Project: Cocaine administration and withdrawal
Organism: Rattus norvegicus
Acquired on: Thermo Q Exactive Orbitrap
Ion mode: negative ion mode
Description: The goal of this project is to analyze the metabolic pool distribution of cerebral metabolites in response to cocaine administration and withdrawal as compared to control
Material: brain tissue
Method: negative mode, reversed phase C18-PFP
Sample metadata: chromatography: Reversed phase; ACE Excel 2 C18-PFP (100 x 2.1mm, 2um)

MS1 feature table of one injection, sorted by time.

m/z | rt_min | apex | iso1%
888.3 | 6.16 | 1.1e5 | -
895.1 | 6.16 | 3.8e4 | -
926.0 | 6.17 | 6.4e4 | 29
563.6 | 6.18 | 5.5e4 | -
872.8 | 6.18 | 5.4e4 | -
810.6 | 6.18 | 5.2e4 | -
687.6 | 6.18 | 4.7e4 | 57
898.1 | 6.18 | 4.4e4 | -
875.3 | 6.18 | 3.7e5 | 48
925.1 | 6.18 | 6.4e4 | -
901.2 | 6.18 | 5.5e4 | -
864.2 | 6.19 | 3.9e4 | -
874.5 | 6.20 | 1.5e5 | -
863.4 | 6.21 | 5.7e4 | 36
281.3 | 6.22 | 7.9e4 | 25
821.6 | 6.22 | 6.9e4 | 54
897.1 | 6.22 | 5.5e4 | -
645.6 | 6.22 | 4.0e4 | -
886.4 | 6.22 | 4.4e4 | -
400.9 | 6.27 | 5.1e4 | 9
